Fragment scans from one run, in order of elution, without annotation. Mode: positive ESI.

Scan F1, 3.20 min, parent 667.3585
345.255,8 | 344.249,13 | 343.248,47 | 326.238,22 | 325.236,100 | 325.123,4 | 252.202,11 | 251.199,25 | 233.188,7 | 223.204,8 |
167.102,4 | 155.105,9 | 135.119,4 | 131.080,4 | 109.097,7

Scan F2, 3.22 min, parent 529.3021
529.299,100 | 527.356,9 | 527.277,56 | 526.820,6 | 521.157,6 | 509.193,6 | 505.689,6 | 498.668,6 | 490.255,7 | 488.203,6 |
485.143,6 | 481.717,6 | 477.193,6 | 467.336,6 | 457.411,7 | 449.190,9 | 448.722,8 | 440.751,6 | 427.026,7 | 414.410,6 |
399.821,6 | 387.156,6 | 376.160,6 | 376.021,6 | 372.125,7 | 354.152,7 | 353.152,7 | 291.196,7 | 291.097,7 | 285.057,6 |
282.154,8 | 281.181,7 | 263.116,6 | 248.123,6 | 227.109,6 | 137.074,6

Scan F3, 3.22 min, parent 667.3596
625.303,6 | 561.272,4 | 344.251,18 | 343.248,43 | 327.252,6 | 326.239,20 | 325.237,100 | 324.789,4 | 285.087,6 | 252.204,5 |
251.200,33 | 224.207,6 | 223.203,11 | 215.176,5 | 207.108,5 | 163.058,4 | 155.158,4 | 155.105,7 | 135.113,7 | 121.100,5 |
97.067,5

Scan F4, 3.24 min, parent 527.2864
527.281,100 | 525.289,2 | 525.243,5 | 516.175,3 | 507.610,3 | 487.184,3 | 482.040,3 | 473.686,4 | 458.126,3 | 457.675,3 |
447.142,3 | 446.137,3 | 442.135,3 | 438.249,2 | 428.025,3 | 427.185,2 | 424.679,3 | 421.057,3 | 405.115,3 | 391.153,2 |
390.669,3 | 385.653,3 | 371.193,2 | 355.267,3 | 349.243,5 | 333.957,2 | 325.234,2 | 314.668,3 | 309.086,3 | 295.060,3 |
282.078,2 | 237.164,3 | 211.983,2 | 211.186,2 | 200.107,3 | 118.121,3

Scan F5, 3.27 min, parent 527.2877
527.281,100 | 525.278,3 | 525.185,2 | 523.815,2 | 518.154,3 | 514.170,3 | 509.222,3 | 493.204,2 | 481.992,2 | 477.041,2 |
473.708,2 | 463.176,2 | 434.709,3 | 426.803,2 | 401.291,2 | 399.698,2 | 389.227,2 | 371.219,3 | 370.899,2 | 366.231,5 |
365.230,4 | 353.150,2 | 326.229,2 | 286.194,2 | 272.129,4 | 259.152,3 | 259.083,2 | 252.918,2 | 239.152,3 | 233.115,2 |
212.032,3 | 203.052,3 | 198.206,2 | 179.084,2 | 166.132,2 | 156.948,2

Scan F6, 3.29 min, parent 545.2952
545.291,100 | 543.278,66 | 542.216,10 | 539.791,14 | 538.229,11 | 526.062,11 | 522.694,11 | 512.132,11 | 507.732,11 | 505.783,13 |
501.950,11 | 499.496,13 | 493.111,11 | 486.683,11 | 483.215,12 | 473.228,13 | 471.700,10 | 471.215,19 | 456.692,11 | 455.672,13 |
455.188,12 | 432.186,10 | 429.682,11 | 421.679,14 | 410.917,10 | 401.188,12 | 374.075,10 | 366.392,12 | 345.140,12 | 339.138,10 |
332.108,13 | 331.093,13 | 272.135,13 | 245.113,10 | 213.065,10 | 185.038,12

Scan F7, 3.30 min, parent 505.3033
497.243,7 | 490.255,6 | 487.285,10 | 449.093,7 | 448.136,6 | 446.957,6 | 369.103,7 | 366.915,6 | 349.164,6 | 343.263,6 |
338.178,8 | 327.251,11 | 326.237,21 | 325.236,100 | 323.227,6 | 304.235,8 | 304.193,6 | 285.160,6 | 274.112,7 | 263.136,7 |
253.199,8 | 251.201,30 | 249.109,7 | 244.108,7 | 233.197,8 | 223.209,7 | 209.046,6 | 187.085,9 | 183.132,8 | 167.114,7 |
159.115,7 | 137.134,7 | 133.100,8 | 120.085,8 | 109.102,6 | 97.063,6

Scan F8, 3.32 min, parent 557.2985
557.292,100 | 555.272,8 | 554.303,7 | 548.757,6 | 548.240,7 | 542.180,6 | 538.691,6 | 528.489,10 | 512.317,6 | 492.766,6 |
486.911,7 | 482.145,12 | 473.985,7 | 469.183,6 | 457.241,11 | 455.206,6 | 453.681,6 | 449.106,7 | 433.034,6 | 418.883,6 |
396.247,7 | 392.654,6 | 376.191,6 | 357.814,6 | 317.187,6 | 310.000,6 | 295.187,6 | 281.092,6 | 277.348,7 | 257.104,6 |
254.100,6 | 247.087,7 | 235.207,8 | 220.142,6 | 209.098,6 | 207.085,6

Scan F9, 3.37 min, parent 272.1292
272.127,100 | 270.275,2 | 264.130,13 | 263.119,4 | 263.080,2 | 251.200,3 | 251.038,2 | 250.112,2 | 248.120,1 | 244.095,2 |
238.094,2 | 237.103,2 | 236.100,3 | 235.203,2 | 229.090,1 | 228.117,2 | 223.078,1 | 221.082,2 | 215.083,2 | 209.109,2 |
207.122,2 | 203.026,2 | 200.102,3 | 199.227,2 | 194.995,2 | 191.104,2 | 184.992,1 | 158.123,2 | 156.035,2 | 149.131,2 |
149.007,2 | 147.111,2 | 147.026,2 | 133.059,2 | 130.999,5

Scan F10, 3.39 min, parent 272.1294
272.127,100 | 264.128,6 | 263.121,2 | 255.110,1 | 251.207,2 | 247.963,1 | 244.158,1 | 244.115,1 | 243.112,1 | 242.126,1 |
241.057,1 | 240.082,1 | 219.112,1 | 209.109,1 | 208.065,1 | 206.081,1 | 201.099,1 | 200.107,3 | 191.106,1 | 184.137,1 |
170.962,1 | 167.108,1 | 156.038,1 | 148.980,1 | 130.998,2 | 114.930,1 | 98.975,1

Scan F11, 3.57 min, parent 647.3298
647.322,100 | 645.153,7 | 644.330,9 | 641.236,9 | 636.216,8 | 635.749,7 | 627.147,8 | 614.906,10 | 605.202,8 | 572.531,9 |
568.827,6 | 558.346,7 | 552.240,7 | 551.969,8 | 550.483,6 | 549.237,6 | 546.186,9 | 545.293,8 | 525.222,7 | 512.316,8 |
485.265,30 | 480.175,9 | 467.167,9 | 431.809,8 | 409.300,7 | 361.210,6 | 360.972,7 | 311.129,6 | 310.165,7 | 294.182,7 |
274.115,9 | 235.106,9 | 175.072,12 | 162.131,7 | 140.068,10 | 132.103,6

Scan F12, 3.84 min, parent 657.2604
657.253,100 | 655.758,4 | 655.235,4 | 622.203,3 | 609.293,3 | 599.224,5 | 583.220,4 | 572.665,4 | 571.271,7 | 570.248,4 |
563.224,4 | 558.263,5 | 557.628,4 | 552.227,3 | 540.224,4 | 539.227,8 | 538.160,3 | 537.207,6 | 527.232,5 | 526.214,8 |
525.214,12 | 512.240,5 | 511.229,7 | 502.315,3 | 502.159,3 | 477.241,4 | 475.655,4 | 465.187,3 | 438.723,4 | 403.699,4 |
403.663,3 | 270.175,5 | 226.112,3 | 208.091,4 | 158.962,4 | 150.061,4

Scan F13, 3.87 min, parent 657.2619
657.258,100 | 655.376,7 | 655.251,10 | 655.205,6 | 648.364,5 | 614.330,5 | 611.235,7 | 608.665,6 | 595.576,6 | 588.737,5 |
587.009,5 | 582.577,6 | 580.944,5 | 570.230,5 | 568.140,5 | 555.244,5 | 539.226,13 | 538.174,5 | 529.249,5 | 526.217,8 |
525.214,8 | 523.215,5 | 520.871,5 | 509.182,8 | 495.235,5 | 481.250,8 | 467.310,5 | 461.319,5 | 444.210,6 | 417.662,6 |
371.680,6 | 333.106,5 | 315.053,6 | 301.181,5 | 177.164,5 | 140.068,5

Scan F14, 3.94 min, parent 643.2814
643.274,100 | 641.779,4 | 634.195,4 | 626.287,4 | 625.258,4 | 585.312,4 | 584.300,6 | 584.261,6 | 583.255,5 | 583.144,4 |
582.883,4 | 582.773,4 | 576.239,4 | 567.366,4 | 567.126,4 | 566.240,4 | 565.249,13 | 563.136,4 | 556.240,4 | 547.797,4 |
538.275,6 | 537.338,4 | 526.247,4 | 519.238,7 | 517.306,4 | 511.240,4 | 510.225,6 | 507.284,4 | 494.220,4 | 491.181,5 |
473.179,4 | 467.232,4 | 420.102,4 | 303.246,6 | 240.156,4 | 239.041,4

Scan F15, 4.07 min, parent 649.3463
649.338,100 | 647.286,3 | 647.214,2 | 646.851,2 | 616.142,3 | 604.342,3 | 581.170,3 | 580.278,3 | 579.252,2 | 574.525,4 |
572.242,3 | 571.385,3 | 556.084,3 | 542.820,2 | 493.222,3 | 487.289,13 | 474.241,3 | 473.786,2 | 467.328,2 | 437.192,3 |
414.058,3 | 381.258,5 | 362.934,3 | 355.146,3 | 329.265,10 | 311.255,4 | 308.132,2 | 303.257,3 | 302.907,2 | 255.228,3 |
251.146,2 | 219.211,2 | 219.083,2 | 196.099,3 | 180.101,3 | 180.026,3

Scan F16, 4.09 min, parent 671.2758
671.268,100 | 669.374,5 | 658.748,4 | 645.200,3 | 601.253,3 | 599.290,4 | 599.244,5 | 598.232,4 | 597.230,6 | 594.226,3 |
583.220,3 | 570.240,6 | 559.266,3 | 553.241,4 | 549.312,4 | 541.220,4 | 540.224,4 | 539.219,7 | 537.306,4 | 528.315,4 |
527.226,5 | 526.217,7 | 525.215,11 | 520.217,3 | 518.453,3 | 513.305,5 | 512.238,3 | 511.237,4 | 500.185,4 | 482.259,3 |
465.002,4 | 437.198,4 | 385.056,4 | 329.278,6 | 227.067,3 | 169.101,3

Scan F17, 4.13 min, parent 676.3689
676.359,100 | 674.280,15 | 673.302,17 | 673.267,20 | 672.259,12 | 639.600,20 | 629.383,13 | 600.199,13 | 586.247,16 | 583.667,13 |
575.154,12 | 561.220,12 | 541.215,21 | 537.241,12 | 536.236,13 | 531.207,12 | 530.243,12 | 528.439,13 | 513.309,32 | 502.246,12 |
477.284,12 | 434.199,14 | 428.840,19 | 421.155,14 | 421.118,13 | 390.187,13 | 381.335,14 | 356.978,14 | 353.273,15 | 347.109,18 |
331.133,14 | 326.869,12 | 288.106,13 | 259.075,12 | 227.112,14 | 148.022,13

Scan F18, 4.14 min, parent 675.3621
675.356,100 | 673.271,7 | 672.340,4 | 672.272,10 | 671.266,3 | 671.081,3 | 659.929,2 | 657.885,3 | 634.722,3 | 619.134,2 |
600.950,2 | 599.244,2 | 597.024,2 | 596.941,2 | 586.263,4 | 585.043,2 | 583.461,2 | 572.055,3 | 571.280,2 | 558.421,3 |
549.490,2 | 548.529,3 | 538.218,2 | 537.948,3 | 526.225,3 | 513.303,8 | 505.474,2 | 497.878,3 | 492.203,2 | 438.205,6 |
437.191,9 | 414.406,3 | 365.112,3 | 352.099,2 | 311.235,2 | 255.100,3

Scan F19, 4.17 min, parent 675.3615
675.355,100 | 672.841,3 | 672.271,9 | 671.267,3 | 664.349,2 | 662.119,2 | 661.162,2 | 657.742,2 | 650.752,2 | 637.447,2 |
609.465,2 | 604.860,2 | 589.365,2 | 587.241,3 | 570.238,2 | 551.741,2 | 541.193,2 | 531.509,3 | 518.888,2 | 515.293,2 |
514.303,2 | 513.302,15 | 512.884,2 | 494.260,3 | 490.822,3 | 464.736,3 | 437.190,7 | 433.154,2 | 366.949,2 | 365.099,3 |
351.263,2 | 277.165,4 | 263.116,2 | 243.070,2 | 229.096,2 | 172.030,2

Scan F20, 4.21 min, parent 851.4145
848.457,7 | 806.499,7 | 775.761,6 | 763.239,7 | 761.338,7 | 740.841,5 | 730.684,8 | 713.707,7 | 713.479,8 | 711.338,8 |
606.055,6 | 570.695,7 | 515.245,7 | 514.707,9 | 493.195,6 | 442.977,7 | 439.193,12 | 439.119,7 | 438.196,43 | 437.193,100 |
336.234,7 | 172.033,8

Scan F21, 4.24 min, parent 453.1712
453.166,100 | 451.302,4 | 448.237,3 | 440.885,4 | 433.751,4 | 433.279,5 | 412.690,5 | 409.208,3 | 399.809,6 | 393.380,4 |
393.207,6 | 381.211,3 | 381.183,3 | 376.168,6 | 373.212,5 | 372.882,5 | 372.206,3 | 354.108,4 | 323.217,5 | 321.908,3 |
303.024,4 | 295.878,4 | 285.232,4 | 285.148,3 | 257.115,3 | 248.971,4 | 224.081,4 | 222.069,4 | 204.023,4 | 172.916,4 |
112.923,5

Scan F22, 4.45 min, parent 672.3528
670.223,37 | 664.251,19 | 656.277,21 | 655.646,18 | 655.278,20 | 629.300,23 | 623.077,18 | 622.243,19 | 621.553,20 | 613.417,19 |
598.226,22 | 598.080,18 | 595.226,18 | 593.233,20 | 591.333,19 | 585.250,18 | 572.260,47 | 570.262,17 | 555.238,22 | 554.146,18 |
553.250,20 | 538.229,19 | 527.228,18 | 513.304,100 | 498.806,18 | 404.107,19 | 346.669,21 | 337.659,21 | 330.206,19 | 329.267,31 |
261.035,18 | 255.234,22 | 255.110,18 | 237.218,26 | 227.139,18 | 123.115,17

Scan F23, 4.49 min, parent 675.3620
675.356,100 | 673.287,29 | 672.366,3 | 672.281,8 | 655.295,4 | 650.169,4 | 617.377,4 | 612.087,4 | 609.434,4 | 600.302,4 |
593.224,4 | 592.060,5 | 588.027,4 | 583.302,4 | 582.264,4 | 574.300,3 | 549.401,4 | 538.242,6 | 535.665,3 | 523.883,5 |
513.301,9 | 513.241,4 | 502.668,4 | 489.762,3 | 457.952,4 | 446.162,4 | 439.474,4 | 421.298,5 | 398.799,4 | 397.048,4 |
347.089,4 | 346.156,7 | 292.308,4 | 268.934,3 | 252.077,3 | 117.098,5

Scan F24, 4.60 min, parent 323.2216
323.218,100 | 321.207,2 | 306.209,6 | 305.208,27 | 295.104,2 | 291.196,3 | 291.135,4 | 291.006,3 | 288.725,3 | 287.161,3 |
283.262,3 | 282.912,3 | 279.243,4 | 274.102,3 | 268.063,3 | 263.199,6 | 261.073,3 | 260.929,3 | 259.962,3 | 247.206,4 |
243.952,2 | 243.095,3 | 234.182,3 | 229.063,3 | 223.069,3 | 219.932,4 | 219.177,2 | 213.771,3 | 212.978,3 | 208.942,3 |
193.108,3 | 189.028,2 | 169.023,2 | 164.965,3 | 153.824,5 | 149.133,3

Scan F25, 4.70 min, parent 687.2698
685.249,100 | 684.306,17 | 684.234,38 | 683.252,24 | 669.386,17 | 668.964,16 | 649.068,18 | 619.733,17 | 616.882,17 | 608.129,15 |
602.092,16 | 599.246,18 | 594.210,15 | 593.227,26 | 586.247,16 | 574.243,21 | 569.189,30 | 567.223,30 | 554.849,18 | 551.273,17 |
549.224,18 | 538.256,15 | 536.195,16 | 516.443,22 | 494.238,16 | 453.228,17 | 448.149,17 | 427.103,16 | 425.069,16 | 419.862,16 |
381.315,17 | 375.257,15 | 345.294,16 | 286.161,16 | 225.134,16 | 203.072,16

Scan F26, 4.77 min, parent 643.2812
643.275,100 | 641.261,14 | 637.543,5 | 631.237,5 | 611.703,5 | 609.259,6 | 605.036,5 | 602.210,6 | 590.298,5 | 585.269,8 |
584.721,7 | 584.259,10 | 577.314,4 | 567.248,6 | 561.819,5 | 556.215,5 | 555.281,6 | 553.240,9 | 550.423,6 | 539.264,7 |
526.251,6 | 525.245,16 | 511.231,5 | 497.209,5 | 495.753,5 | 490.696,6 | 484.201,4 | 380.888,5 | 357.272,5 | 348.174,5 |
343.204,5 | 322.948,5 | 321.980,4 | 223.908,4 | 214.118,6 | 107.968,6

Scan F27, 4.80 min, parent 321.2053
321.203,100 | 319.217,5 | 319.118,4 | 298.086,6 | 292.913,7 | 292.113,6 | 289.174,12 | 288.052,4 | 284.929,6 | 284.124,5 |
282.947,4 | 277.195,4 | 275.088,4 | 268.124,5 | 268.082,6 | 262.180,4 | 261.939,5 | 261.177,6 | 247.130,4 | 245.186,9 |
240.990,6 | 238.893,5 | 233.960,5 | 221.153,5 | 209.112,5 | 205.918,4 | 175.934,4 | 126.827,5

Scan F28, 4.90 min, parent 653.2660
653.263,100 | 640.256,5 | 637.227,5 | 632.729,4 | 631.223,4 | 611.197,5 | 598.183,5 | 592.065,5 | 589.226,4 | 577.372,5 |
576.220,5 | 565.785,5 | 554.235,5 | 553.244,7 | 552.238,6 | 550.784,4 | 541.791,4 | 539.223,5 | 524.204,9 | 523.194,16 |
520.206,8 | 519.260,6 | 519.209,10 | 509.241,7 | 508.202,12 | 507.195,9 | 495.238,8 | 494.832,5 | 493.225,5 | 406.163,4 |
405.176,4 | 353.172,5 | 329.267,13 | 237.226,8 | 218.954,4 | 196.177,6

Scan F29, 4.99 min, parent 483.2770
473.114,5 | 448.250,6 | 447.249,11 | 446.738,5 | 446.184,5 | 442.336,5 | 438.230,5 | 422.005,5 | 393.230,5 | 391.220,4 |
388.174,6 | 385.204,6 | 366.167,7 | 326.908,7 | 314.269,5 | 313.262,5 | 312.834,7 | 312.260,26 | 311.312,5 | 311.257,100 |
296.127,6 | 295.145,5 | 249.976,6 | 247.056,6 | 237.287,6 | 237.218,6 | 230.055,6 | 214.986,7 | 155.009,7 | 137.132,9 |
135.115,6 | 122.101,7 | 121.101,7

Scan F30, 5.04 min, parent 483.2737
481.726,9 | 481.223,8 | 480.276,9 | 465.267,11 | 447.252,18 | 431.669,7 | 428.330,10 | 401.873,7 | 393.068,10 | 391.224,10 |
390.284,7 | 341.135,7 | 339.211,8 | 338.113,7 | 312.259,54 | 311.312,8 | 311.258,100 | 294.257,7 | 287.870,7 | 246.137,7 |
238.238,9 | 232.022,8 | 219.208,8 | 216.068,7 | 211.036,8 | 194.144,7 | 173.016,13 | 155.011,7 | 153.127,8 | 137.142,9 |
124.998,9 | 121.101,8 | 120.080,9 | 107.083,8 | 93.070,8 | 83.997,10

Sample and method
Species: Cyanobacteria
Mass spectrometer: maXis
Preparation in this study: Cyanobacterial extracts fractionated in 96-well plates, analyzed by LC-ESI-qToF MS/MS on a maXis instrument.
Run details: method: LC-ESI-qToF MS/MS, maXis
Data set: Cyanobacteria
